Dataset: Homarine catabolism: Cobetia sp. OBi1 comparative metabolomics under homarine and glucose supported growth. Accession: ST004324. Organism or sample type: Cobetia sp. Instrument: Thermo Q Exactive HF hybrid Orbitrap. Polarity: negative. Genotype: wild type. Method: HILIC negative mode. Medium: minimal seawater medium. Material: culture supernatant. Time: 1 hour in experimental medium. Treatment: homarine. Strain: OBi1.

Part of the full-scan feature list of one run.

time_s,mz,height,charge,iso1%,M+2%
435,108.045,2.1e5,-,-,-
435,157.012,1.2e5,-,-,-
435,227.156,1.2e5,-,-,-
435,177.067,7.8e4,-,-,-
435,93.017,6.3e4,-,-,-
435,221.155,6.1e4,-,-,-
436,210.060,3.4e5,-,-,-
436,197.999,1.2e5,-,-,-
436,72.008,8.7e4,-,-,-
436,129.030,6.9e4,-,-,-
437,105.045,2.4e5,-,-,-
437,195.983,1.2e5,-,-,-
437,205.007,8.6e4,-,-,-
437,194.031,7.0e4,-,-,-
438,227.997,9.2e4,-,-,-
439,163.062,1.7e5,-,-,-
439,118.040,1.6e5,-,-,-
439,130.040,1.5e5,-,-,-
439,212.018,1.3e5,-,-,-
439,187.097,5.8e4,-,-,-
439,255.882,5.5e4,-,-,-
440,183.052,2.3e5,-,-,-
440,96.008,6.0e4,-,-,-
440,68.024,5.9e4,-,-,-
440,215.080,5.8e4,-,-,-
440,140.919,3.8e5,-,-,-
440,61.998,1.7e5,-,-,-
440,340.998,6.1e4,-,-,-
440,180.842,5.8e4,-,-,-
441,135.035,9.4e4,-,-,-
441,178.844,6.8e4,-,-,-
441,63.961,6.6e4,-,-,-
441,215.083,5.9e4,-,-,-
442,61.017,2.3e5,-,-,-
442,212.238,1.0e5,-,-,-
442,82.960,8.1e4,-,-,-
442,211.915,7.5e4,-,-,-
442,161.045,7.5e4,-,-,-
443,188.093,1.0e5,-,-,-
443,448.181,9.6e4,-,-,-
443,93.018,7.2e4,-,-,-
443,303.682,4.9e4,-,-,-
444,89.023,1.9e5,-,-,-
444,123.027,4.7e4,-,-,-
445,145.051,2.9e5,-,-,-
445,148.051,2.1e5,-,-,-
445,136.051,1.9e5,-,-,-
445,65.997,1.7e5,-,-,-
445,115.003,8.2e4,-,-,-
445,96.056,7.1e4,-,-,-
445,102.019,6.1e4,-,-,-
445,111.019,5.4e4,-,-,-
446,330.862,1.1e5,-,-,-
446,184.086,9.2e4,-,-,-
447,212.876,1.7e5,-,-,-
447,164.035,1.3e5,-,-,-
447,332.860,1.1e5,-,-,-
447,168.050,1.0e5,-,-,-
447,256.029,9.9e4,-,-,-
447,90.970,8.6e4,-,-,-
447,122.085,8.1e4,-,-,-
448,82.029,1.8e5,-,-,-
448,61.998,2.1e5,-,-,-
448,238.089,1.2e5,-,-,-
450,239.096,1.2e5,-,-,-
450,312.172,8.9e4,-,-,-
450,87.019,6.1e4,-,-,-
451,201.113,2.2e5,-,-,-
451,212.132,1.2e5,-,-,-
451,224.039,5.6e4,-,-,-
452,100.052,9.7e4,-,-,-
452,326.188,8.9e4,-,-,-
453,61.998,2.0e5,-,-,-
453,206.101,1.3e5,-,-,-
453,188.035,9.7e4,-,-,-
453,74.024,8.3e4,-,-,-
453,72.008,7.8e4,-,-,-
453,140.985,7.0e4,-,-,-
453,221.155,4.9e4,-,-,-
454,133.051,1.4e5,-,-,-
454,186.078,1.1e5,-,-,-
454,162.067,7.6e4,-,-,-
454,96.056,7.3e4,-,-,-
455,94.029,3.3e5,-,-,-
455,114.935,8.9e4,-,-,-
455,283.630,8.6e4,-,-,-
455,79.956,5.8e4,-,-,-
456,244.029,1.4e5,-,-,-
456,94.992,8.7e4,-,-,-
456,61.026,8.0e4,-,-,-
456,152.002,7.9e4,-,-,-
456,92.050,2.5e5,-,-,-
456,330.993,1.6e5,-,-,-
456,155.046,1.0e5,-,-,-
456,230.030,6.6e4,-,-,-
456,108.056,5.3e4,-,-,-
457,170.996,8.2e4,-,-,-
457,111.019,7.0e4,-,-,-
458,275.048,7.8e4,-,-,-
458,236.953,7.6e4,-,-,-
459,212.018,1.3e5,-,-,-
459,239.140,1.2e5,-,-,-
460,156.996,4.9e4,-,-,-
461,93.045,1.5e5,-,-,-
463,137.035,3.1e5,-,-,-
463,102.055,1.9e5,-,-,-
463,194.940,1.4e5,-,-,-
465,497.173,2.1e5,-,-,-
466,77.969,1.8e5,-,-,-
466,161.045,1.0e5,-,-,-
466,312.173,7.0e4,-,-,-
466,412.059,2.2e5,-,-,-
466,61.998,2.2e5,-,-,-
466,61.026,8.0e4,-,-,-
466,227.997,7.0e4,-,-,-
466,174.962,6.7e4,-,-,-
467,114.935,1.1e5,-,-,-
467,490.036,7.0e4,-,-,-
467,110.024,6.6e4,-,-,-
467,211.067,5.4e4,-,-,-
467,167.977,4.4e4,-,-,-
468,299.092,1.0e5,-,-,-
469,152.020,2.6e5,2,24,-
469,475.191,1.6e5,-,-,-
469,65.997,6.5e4,-,-,-
469,133.991,6.4e4,-,-,-
470,299.066,8.5e4,-,-,-
470,215.083,6.1e4,-,-,-
470,292.192,5.7e4,-,-,-
470,157.086,5.6e4,-,-,-
471,145.051,3.2e5,-,-,-
471,147.067,1.3e5,-,-,-
471,122.035,1.1e5,-,-,-
471,173.082,9.7e4,-,-,-
471,96.056,8.8e4,-,-,-
471,146.072,7.7e4,-,-,-
471,210.932,7.5e4,-,-,-
472,259.074,3.8e5,-,-,-
472,136.051,2.0e5,-,-,-
472,157.051,1.9e5,-,-,-
472,183.992,1.7e5,-,-,-
472,305.050,1.6e5,-,-,-
472,413.054,1.3e5,-,-,-
472,227.152,1.0e5,-,-,-
472,170.996,9.4e4,-,-,-
472,124.051,9.4e4,-,-,-
472,337.907,8.1e4,-,-,-
472,108.019,7.7e4,-,-,-
472,117.928,7.6e4,-,-,-
472,238.089,7.5e4,-,-,-
472,406.903,7.4e4,-,-,-
472,202.499,5.3e4,-,-,-
472,275.048,5.1e4,-,-,-
473,94.029,3.5e5,-,-,-
473,61.001,3.4e5,-,-,-
473,489.035,3.2e5,-,-,-
473,262.022,8.5e4,-,-,-
473,154.087,7.3e4,-,-,-
473,391.910,7.1e4,-,-,-
473,113.060,6.7e4,-,-,-
473,139.022,4.9e4,-,-,-
474,120.056,2.8e5,-,-,-
474,105.045,2.6e5,-,-,-
474,134.035,2.4e5,-,-,-
474,130.040,2.4e5,-,-,-
474,171.067,2.2e5,-,-,-
474,133.051,2.2e5,-,-,-
474,131.035,2.1e5,-,-,-
474,118.040,2.0e5,-,-,-
474,107.043,1.6e5,-,-,-
474,148.051,1.6e5,-,-,-
474,163.062,1.6e5,-,-,-
474,159.067,1.4e5,-,-,-
474,107.024,1.3e5,-,-,-
474,186.078,1.2e5,-,-,-
474,198.078,1.1e5,-,-,-
474,95.024,1.0e5,-,-,-
474,162.067,9.2e4,-,-,-
474,90.009,8.3e4,-,-,-
474,121.040,7.3e4,-,-,-
474,187.062,6.1e4,-,-,-
474,93.018,5.7e4,-,-,-
475,121.051,2.2e5,-,-,-
475,175.062,1.1e5,-,-,-
475,161.045,6.6e4,-,-,-
475,71.013,6.4e4,-,-,-
477,91.029,4.3e5,-,-,-
477,92.024,2.2e5,-,-,-
477,108.056,7.4e4,-,-,-
477,177.078,7.3e4,-,-,-
477,135.030,6.3e4,-,-,-
477,109.941,5.7e4,-,-,-
478,152.002,2.9e5,-,-,-
478,82.040,2.7e5,-,-,-
478,82.029,2.1e5,-,-,-
478,150.067,1.7e5,-,-,-
478,99.019,1.2e5,-,-,-
478,97.040,1.0e5,-,-,-
478,152.035,9.6e4,-,-,-
478,322.070,9.5e4,-,-,-
